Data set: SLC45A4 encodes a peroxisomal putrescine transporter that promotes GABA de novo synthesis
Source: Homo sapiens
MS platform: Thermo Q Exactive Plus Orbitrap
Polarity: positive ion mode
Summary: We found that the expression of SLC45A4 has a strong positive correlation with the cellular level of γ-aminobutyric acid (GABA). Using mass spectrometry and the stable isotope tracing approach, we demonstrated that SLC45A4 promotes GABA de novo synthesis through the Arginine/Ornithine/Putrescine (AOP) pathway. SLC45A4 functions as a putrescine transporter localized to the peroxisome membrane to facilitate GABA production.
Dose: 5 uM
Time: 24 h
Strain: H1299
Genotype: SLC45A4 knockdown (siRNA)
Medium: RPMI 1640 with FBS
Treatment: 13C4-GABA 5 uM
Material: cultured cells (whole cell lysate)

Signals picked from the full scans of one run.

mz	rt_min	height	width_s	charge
290.029	6.99	8.9e4	14	-
80.989	6.99	6.5e4	17	-
274.051	6.99	4.1e4	12	-
111.055	6.99	3.5e4	7	-
373.066	6.99	9.8e4	15	-
193.116	6.99	4.9e4	5	-
495.011	6.99	4.0e4	5	-
237.944	6.99	3.8e4	4	-
147.992	6.99	3.5e4	2	-
158.117	6.99	3.4e4	2	-
439.041	7.00	8.7e4	17	-
392.060	7.00	7.8e4	14	-
186.024	7.00	7.8e4	20	-
166.107	7.00	4.7e4	23	-
112.979	7.00	1.2e5	21	-
339.970	7.00	8.0e4	14	-
316.062	7.00	7.2e4	14	-
374.019	7.00	6.1e4	14	-
565.053	7.00	6.1e4	11	-
128.107	7.00	4.5e4	6	-
196.004	7.00	3.9e4	8	-
376.082	7.00	3.8e4	7	-
378.960	7.01	7.4e4	24	-
333.197	7.01	4.3e4	7	-
183.032	7.01	1.6e5	20	-
167.013	7.01	1.3e5	21	-
236.020	7.01	4.8e4	10	-
342.960	7.01	4.3e4	9	-
366.138	7.01	3.6e4	4	-
206.992	7.02	2.1e5	19	-
89.108	7.02	1.4e5	40	-
175.001	7.02	1.2e5	18	-
141.998	7.02	1.0e5	19	-
202.019	7.02	9.7e4	16	-
342.034	7.02	7.2e4	14	-
244.066	7.02	5.9e4	19	-
219.017	7.03	2.2e5	16	-
183.061	7.03	2.0e5	20	-
322.990	7.03	1.7e5	15	-
334.018	7.03	1.1e5	14	-
189.018	7.03	1.0e5	16	-
325.019	7.03	8.8e4	11	-
168.052	7.03	8.6e4	27	-
300.024	7.03	4.5e4	6	-
138.091	7.03	3.6e4	4	-
139.018	7.03	2.0e5	22	-
142.035	7.03	1.7e5	21	-
146.092	7.03	1.1e5	11	-
316.985	7.03	7.3e4	11	-
240.002	7.03	6.5e4	12	-
183.149	7.03	5.0e4	52	-
490.028	7.03	4.3e4	2	-
228.971	7.03	3.7e4	7	-
101.071	7.04	1.4e5	17	-
226.047	7.04	1.3e5	15	-
157.974	7.04	8.1e4	17	-
142.006	7.04	6.4e4	18	-
325.037	7.04	5.7e4	13	-
414.953	7.04	5.4e4	10	-
112.112	7.04	5.3e4	59	-
162.005	7.04	3.9e4	3	-
185.059	7.04	3.7e4	7	-
358.040	7.04	3.7e4	10	-
282.013	7.04	2.5e5	11	-
358.012	7.04	2.4e5	11	-
227.069	7.04	1.7e5	20	-
364.016	7.04	1.7e5	19	-
92.071	7.04	1.6e5	38	-
324.041	7.04	7.1e4	12	-
261.047	7.04	6.7e4	16	-
394.039	7.04	5.9e4	15	-
223.052	7.04	5.7e4	17	-
375.045	7.04	5.4e4	14	-
343.010	7.04	5.0e4	10	-
433.024	7.04	4.2e4	6	-
449.001	7.04	3.9e4	3	-
252.180	7.04	3.7e4	2	-
252.144	7.04	3.4e4	3	-
316.001	7.05	8.0e4	11	-
359.991	7.05	7.5e4	12	-
301.983	7.05	7.3e4	11	-
184.024	7.05	7.3e4	18	-
242.046	7.05	6.8e4	19	-
531.005	7.05	1.0e5	18	-
515.027	7.05	5.8e4	13	-
331.055	7.05	3.9e4	4	-
237.944	7.05	3.8e4	7	-
106.087	7.06	2.6e5	39	-
245.042	7.06	2.1e5	20	-
186.043	7.06	1.7e5	22	-
455.980	7.06	1.5e5	10	-
226.073	7.06	1.1e5	18	-
337.983	7.06	6.9e4	19	-
398.988	7.06	6.6e4	15	-
164.092	7.06	3.7e4	105	-
256.964	7.06	2.2e5	13	-
281.029	7.06	1.7e5	15	-
97.992	7.06	1.5e5	21	-
167.055	7.06	1.1e5	21	-
195.031	7.06	9.7e4	17	-
322.005	7.06	7.6e4	12	-
237.978	7.06	7.1e4	15	-
125.986	7.06	4.4e4	12	-
284.010	7.06	4.1e4	5	-
177.007	7.07	1.7e5	18	-
208.990	7.07	1.3e5	21	-
214.953	7.07	5.5e4	11	-
165.965	7.07	4.4e4	6	-
299.970	7.07	2.7e5	14	-
202.056	7.07	1.7e5	17	-
440.002	7.07	8.2e4	8	-
307.062	7.07	5.7e4	10	-
140.999	7.07	5.5e4	17	-
255.980	7.08	2.7e5	13	-
297.007	7.08	2.3e5	14	-
496.956	7.08	1.6e5	12	-
298.994	7.08	1.3e5	10	-
208.075	7.08	1.0e5	19	-
125.025	7.08	6.9e4	19	-
480.978	7.08	6.7e4	12	-
457.959	7.08	6.4e4	12	-
301.949	7.08	5.5e4	20	-
196.952	7.08	5.4e4	16	-
399.250	7.08	5.0e4	49	-
110.060	7.08	4.9e4	94	-
240.065	7.08	4.2e4	18	-
207.078	7.09	7.0e4	17	-
298.986	7.09	5.0e4	19	-
342.976	7.09	8.6e4	17	-
296.957	7.09	7.7e4	21	-
232.169	7.09	4.4e4	85	-
141.066	7.09	4.2e4	38	-
366.139	7.09	3.6e4	5	-
194.117	7.10	1.1e5	235	-
280.979	7.10	4.0e4	10	-
362.928	7.10	3.6e4	3	-
98.060	7.10	3.7e4	41	-
184.181	7.12	4.4e4	4	-
128.071	7.13	3.9e4	32	-
88.051	7.14	3.6e4	34	-
111.056	7.14	3.9e4	36	-
188.092	7.16	4.5e4	675	-
144.102	7.16	4.4e4	31	-
278.131	7.16	4.1e4	41	-
135.085	7.18	9.8e4	11	-
208.169	7.18	4.2e4	101	-
101.108	7.19	8.5e4	57	-
130.069	7.19	5.7e4	9	-
284.185	7.19	9.6e4	43	-
388.211	7.19	7.2e4	33	-
111.039	7.20	4.1e4	38	-
138.055	7.20	3.4e4	32	-
315.122	7.21	1.0e5	90	-
121.069	7.21	4.9e4	19	-
184.133	7.21	4.3e4	50	-
406.279	7.22	2.2e5	32	1
156.102	7.22	5.2e4	45	-
301.212	7.22	5.0e4	44	-
332.149	7.22	2.2e5	93	-
102.055	7.22	1.3e5	23	-
187.108	7.22	5.9e4	11	-
436.342	7.22	4.6e4	20	-
181.133	7.22	4.2e4	43	-
259.060	7.22	4.0e4	24	-
229.199	7.22	3.7e4	37	-
431.384	7.23	4.6e4	22	-
149.060	7.24	2.0e5	88	-
142.086	7.24	3.9e4	37	-
74.061	7.25	1.3e5	43	-
362.225	7.25	1.1e5	85	-
192.138	7.25	6.5e4	134	-
240.015	7.25	4.2e4	15	-
322.018	7.25	3.5e4	9	-
165.091	7.25	3.4e4	37	-
294.154	7.26	2.0e5	92	-
198.185	7.26	5.5e4	41	-
168.138	7.26	4.2e4	46	-
101.079	7.26	3.9e4	39	-
388.341	7.26	6.1e4	60	-
186.112	7.26	5.2e4	55	-
265.956	7.26	4.3e4	23	-
252.180	7.26	4.1e4	84	-
277.128	7.28	2.5e5	93	-
244.190	7.28	1.1e5	43	-
172.097	7.28	7.5e4	702	-
338.341	7.28	7.1e4	29	-
371.315	7.28	7.0e4	95	-
96.045	7.28	6.5e4	705	-
343.154	7.28	2.1e5	111	-
247.057	7.28	1.3e5	8	-
225.159	7.28	3.7e4	7	-
226.180	7.29	1.5e5	82	-
200.128	7.29	7.6e4	44	-
419.315	7.29	5.7e4	128	-
120.056	7.29	4.4e4	55	-
259.154	7.29	4.1e4	41	-
107.071	7.29	3.5e4	38	-
144.077	7.29	3.5e4	37	-
155.118	7.30	5.9e4	93	-
168.102	7.30	5.8e4	123	-
167.107	7.30	4.8e4	38	-
143.081	7.31	3.9e4	54	-
209.153	7.31	3.5e4	39	-
125.071	7.31	8.3e4	137	-
105.034	7.31	6.9e4	44	-
344.157	7.31	5.4e4	50	-
438.985	7.31	5.2e4	24	-
147.080	7.31	4.8e4	37	-
228.196	7.32	2.5e5	87	-
341.005	7.32	5.4e4	22	-
157.050	7.32	4.3e4	47	-
203.091	7.32	3.8e4	37	-
416.373	7.32	3.6e4	34	-
166.086	7.33	6.1e4	51	-
391.030	7.33	3.9e4	15	-
200.201	7.33	1.2e5	55	-
118.065	7.33	4.0e4	53	-
333.152	7.34	5.0e4	71	-
393.298	7.34	3.7e4	21	-
194.102	7.35	6.3e4	15	-
277.992	7.36	3.7e4	14	-
280.996	7.37	2.1e5	17	-
117.066	7.37	4.3e4	44	-
456.999	7.37	3.8e4	14	-
362.998	7.37	3.6e4	14	-
374.996	7.37	1.1e5	13	-
237.016	7.37	3.6e4	16	-
156.138	7.38	1.2e5	47	-
316.006	7.38	1.0e5	17	-
78.040	7.38	3.9e4	12	-
399.177	7.39	1.0e5	15	-
174.087	7.40	1.0e5	10	-
198.993	7.40	7.5e4	13	-
273.995	7.40	7.0e4	17	-
123.007	7.40	5.0e4	14	-
299.010	7.40	4.6e4	10	-
300.028	7.40	4.0e4	14	-
424.282	7.40	3.4e4	12	-
205.068	7.40	3.6e4	7	-
224.042	7.41	6.2e4	16	-
219.174	7.42	9.2e4	48	-
120.102	7.42	3.6e4	33	-
240.019	7.42	2.2e5	14	-
174.149	7.42	5.4e4	40	-
371.993	7.42	4.0e4	12	-
258.018	7.42	3.6e4	17	-
183.015	7.44	7.4e4	16	-
317.985	7.45	6.5e4	18	-
265.018	7.45	4.2e4	21	-
130.123	7.47	3.6e4	35	-
251.031	7.48	5.0e4	7	-
229.049	7.48	5.1e4	8	-
356.982	7.52	1.7e5	23	-
173.092	7.52	5.7e4	10	-
314.971	7.53	4.0e4	23	-
353.978	7.54	3.4e4	21	-
184.003	7.56	8.6e4	27	-
224.979	7.58	5.7e4	34	-
514.971	7.58	4.7e4	13	-
337.983	7.62	3.9e4	16	-
420.970	7.63	8.1e4	11	-
496.956	7.63	6.7e4	9	-
136.078	7.63	1.7e5	1	-
364.016	7.63	3.4e4	12	-
296.957	7.64	4.2e4	13	-
379.994	7.66	1.2e5	13	-
90.073	7.67	1.5e5	2	-
455.980	7.67	5.7e4	10	-
235.154	7.67	4.7e4	88	-
124.087	7.71	1.0e5	521	-
267.026	7.71	1.0e5	20	-
381.253	7.71	6.2e4	87	-
273.045	7.72	6.3e4	18	-
89.076	7.73	1.2e5	2	-
191.040	7.73	5.3e4	15	-
223.096	7.73	3.7e4	43	-
178.035	7.73	3.4e4	13	-
432.041	7.73	1.0e5	25	-
356.054	7.73	7.4e4	21	-
245.044	7.74	1.3e5	19	-
92.037	7.74	7.0e4	109	-
198.066	7.74	2.1e5	16	-
402.210	7.74	4.4e4	48	-
174.104	7.74	3.4e4	9	-
135.081	7.75	1.1e5	14	-
338.117	7.75	2.0e5	12	-
226.050	7.75	1.8e5	17	-
170.062	7.75	8.3e4	9	-
80.050	7.75	4.4e4	24	-
351.147	7.75	4.2e4	9	-
222.112	7.75	3.9e4	49	-
178.088	7.76	5.9e4	9	-
436.085	7.76	5.2e4	4	-
197.059	7.76	4.1e4	17	-
406.131	7.76	3.8e4	11	-
191.060	7.76	3.5e4	4	-
490.205	7.76	3.4e4	5	-
535.680	7.76	3.4e4	4	-
148.073	7.76	1.3e5	12	-
529.159	7.76	5.9e4	11	-
444.379	7.77	1.3e5	111	-
536.184	7.77	1.1e5	9	-
360.099	7.77	9.5e4	13	-
497.231	7.77	6.9e4	8	-
174.071	7.77	5.8e4	11	-
267.076	7.77	5.7e4	15	-
156.108	7.77	5.7e4	14	-
265.083	7.77	5.5e4	11	-
346.146	7.77	4.9e4	13	-
229.067	7.77	4.2e4	21	-
137.076	7.77	3.7e4	7	-
157.109	7.77	3.5e4	12	-
171.076	7.78	1.4e5	13	-
205.129	7.78	1.1e5	11	-
329.178	7.78	1.8e5	7	-
344.136	7.78	1.3e5	12	-
105.074	7.78	1.3e5	7	-
535.177	7.78	7.6e4	9	-
513.195	7.78	6.6e4	9	-
268.596	7.78	5.9e4	9	-
366.119	7.78	5.6e4	13	-
329.165	7.78	5.0e4	12	-
157.067	7.78	4.4e4	9	-
524.688	7.78	4.3e4	3	-
240.144	7.78	3.5e4	27	-
236.092	7.79	1.4e5	17	-
107.090	7.79	1.2e5	13	-
322.152	7.79	8.9e4	7	-
258.074	7.79	6.8e4	21	-
307.196	7.79	5.3e4	7	-
174.047	7.79	4.2e4	10	-
181.133	7.79	3.6e4	63	-
214.039	7.79	3.5e4	13	-
524.184	7.79	3.4e4	3	-
331.092	7.79	3.4e4	5	-
191.051	7.79	2.7e5	9	-
131.053	7.79	2.5e5	12	-
158.073	7.79	2.0e5	9	-
367.125	7.79	1.8e5	13	-
498.237	7.79	1.5e5	8	-
491.212	7.79	9.9e4	8	-
211.148	7.79	8.2e4	11	-
328.172	7.79	6.1e4	8	-
151.048	7.79	5.7e4	8	-
105.068	7.79	5.7e4	9	-
351.160	7.79	5.7e4	11	-
527.695	7.79	4.7e4	5	-
360.603	7.79	4.6e4	8	-
217.098	7.79	4.5e4	14	-
315.078	7.79	4.3e4	12	-
331.043	7.79	4.1e4	22	-
442.104	7.79	4.0e4	14	-
365.105	7.79	3.7e4	9	-
468.298	7.79	3.6e4	6	-
449.127	7.79	3.5e4	9	-
89.076	7.80	2.0e5	12	-
106.093	7.80	1.7e5	14	-
152.098	7.80	1.6e5	12	-
158.060	7.80	1.4e5	9	-
520.220	7.80	6.6e4	9	-
293.195	7.80	3.8e4	98	-
134.066	7.80	2.6e5	13	-
274.101	7.80	2.5e5	16	-
87.054	7.80	9.5e4	9	-
86.058	7.80	4.9e4	13	-
73.048	7.80	4.8e4	10	-
273.189	7.80	3.4e4	40	-
251.063	7.81	9.7e4	15	-
352.305	7.81	3.9e4	45	-
401.207	7.81	1.5e5	109	-
196.154	7.81	5.2e4	148	-
240.180	7.81	3.9e4	49	-
232.069	7.82	1.3e5	15	-
364.116	7.82	5.5e4	8	-
445.090	7.82	3.9e4	12	-
168.138	7.82	3.5e4	61	-
443.111	7.82	7.9e4	12	-
293.096	7.84	7.8e4	16	-
124.076	7.84	6.3e4	357	-
192.049	7.84	5.2e4	16	-
238.201	7.84	4.4e4	118	-
273.095	7.84	4.1e4	18	-
75.100	7.84	3.4e4	10	-
152.128	7.85	3.5e4	53	-
224.128	7.85	4.3e4	78	-
350.038	7.86	6.0e4	20	-
393.043	7.87	5.8e4	21	-
445.383	7.87	4.7e4	46	-
130.159	7.88	1.6e5	373	-
391.064	7.88	8.3e4	20	-
81.045	7.88	7.5e4	131	-
232.079	7.89	3.6e4	13	-
112.076	7.89	3.4e4	12	-
145.134	7.89	3.4e4	57	-
310.222	7.90	6.2e4	95	-
273.167	7.90	4.5e4	9	-
388.211	7.90	3.9e4	38	-
416.063	7.90	3.5e4	14	-
241.154	7.90	5.4e4	12	-
342.238	7.90	4.3e4	53	-
